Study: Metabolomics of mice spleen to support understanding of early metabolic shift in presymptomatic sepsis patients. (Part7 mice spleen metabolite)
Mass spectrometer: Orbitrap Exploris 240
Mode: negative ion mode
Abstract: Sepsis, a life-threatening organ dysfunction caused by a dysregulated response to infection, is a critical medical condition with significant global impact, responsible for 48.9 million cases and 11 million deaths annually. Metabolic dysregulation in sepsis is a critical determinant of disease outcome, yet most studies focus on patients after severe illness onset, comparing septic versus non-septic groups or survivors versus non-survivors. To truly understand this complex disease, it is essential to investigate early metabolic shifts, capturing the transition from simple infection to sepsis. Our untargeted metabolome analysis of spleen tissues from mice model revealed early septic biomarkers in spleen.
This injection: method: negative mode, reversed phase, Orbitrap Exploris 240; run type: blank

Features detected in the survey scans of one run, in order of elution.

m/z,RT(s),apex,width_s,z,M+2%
288.936,556,3.5e4,20,-,-
357.922,556,3.4e4,12,-,-
131.944,556,3.2e4,7,-,-
260.902,556,3.0e4,12,-,-
414.852,556,2.4e4,5,-,-
510.133,557,8.2e4,7,-,-
447.093,557,8.1e4,4,-,-
444.093,557,5.9e4,3,-,-
214.926,557,3.6e4,36,-,-
147.942,557,3.4e4,10,-,-
174.865,557,3.3e4,10,-,-
75.009,557,3.0e4,16,-,-
84.991,557,2.6e4,13,-,-
353.927,557,2.5e4,6,-,-
418.846,558,2.8e4,9,-,-
728.812,558,2.7e4,9,-,-
94.917,558,2.6e4,7,-,-
102.934,558,7.4e4,6,-,-
178.904,558,4.1e4,7,-,-
669.750,558,4.0e4,19,-,-
556.720,558,3.7e4,27,-,-
344.864,558,3.3e4,5,-,-
365.884,558,3.3e4,18,-,-
367.877,558,2.9e4,6,-,-
355.849,558,2.9e4,14,-,-
250.145,559,9.1e4,3,-,-
654.805,559,4.4e4,16,-,-
489.825,559,4.1e4,20,-,-
231.939,559,2.8e4,13,-,-
371.292,559,8.5e4,3,-,-
604.792,559,5.3e4,14,-,-
403.850,559,3.0e4,3,-,-
483.793,559,2.8e4,4,-,-
468.816,560,3.6e4,7,-,-
121.923,560,3.6e4,8,-,-
134.915,560,2.6e4,13,-,-
417.849,560,2.6e4,6,-,-
324.908,561,3.7e4,18,-,-
191.932,561,5.7e4,25,-,-
342.854,561,3.8e4,18,-,-
327.906,561,3.3e4,25,-,-
673.742,561,3.3e4,10,-,-
325.907,561,3.1e4,9,-,-
539.825,561,3.1e4,6,-,-
318.799,562,5.4e4,22,-,-
339.807,562,5.4e4,31,-,-
266.896,562,3.3e4,15,-,-
538.801,562,2.9e4,3,-,-
608.736,562,2.5e4,5,-,-
481.793,562,2.3e4,9,-,-
346.864,563,3.9e4,56,-,-
305.870,563,3.2e4,8,-,-
530.792,563,3.0e4,7,-,-
598.779,563,3.0e4,5,-,-
488.808,563,2.8e4,5,-,-
602.765,563,2.4e4,4,-,-
127.867,563,2.3e4,5,-,-
209.919,563,3.7e4,8,-,-
790.696,563,3.3e4,16,-,-
216.870,563,2.8e4,5,-,-
507.876,563,2.8e4,7,-,-
271.874,564,3.7e4,9,-,-
214.880,564,2.6e4,10,-,-
452.923,565,5.0e4,35,-,-
132.923,565,3.7e4,43,-,-
204.897,565,3.4e4,12,-,-
321.872,565,3.2e4,14,-,-
450.841,565,2.9e4,4,-,-
522.776,565,2.9e4,14,-,-
105.017,565,2.6e4,12,-,-
330.827,565,2.5e4,7,-,-
361.167,566,8.2e4,3,-,-
482.166,566,6.9e4,11,-,-
378.157,566,6.2e4,3,-,-
492.195,566,5.9e4,9,-,-
484.163,566,5.1e4,9,-,-
186.934,566,4.6e4,16,-,-
274.859,566,4.3e4,41,-,-
159.887,566,3.5e4,7,-,-
124.891,566,3.3e4,12,-,-
217.872,566,3.2e4,24,-,-
225.905,566,3.1e4,33,-,-
125.870,566,3.1e4,20,-,-
257.906,566,2.6e4,6,-,-
344.864,566,2.6e4,5,-,-
607.090,567,7.4e4,7,-,-
147.939,567,4.5e4,145,-,-
314.848,567,4.4e4,16,-,-
126.874,567,4.1e4,49,-,-
406.862,567,3.9e4,18,-,-
502.224,567,3.4e4,3,-,-
512.118,567,3.0e4,5,-,-
343.893,567,2.9e4,10,-,-
557.871,567,2.8e4,9,-,-
178.961,567,2.8e4,5,-,-
178.949,567,2.3e4,5,-,-
675.078,567,7.7e4,5,-,-
199.887,567,5.0e4,64,-,-
529.147,567,4.9e4,7,-,-
251.938,567,4.1e4,15,-,-
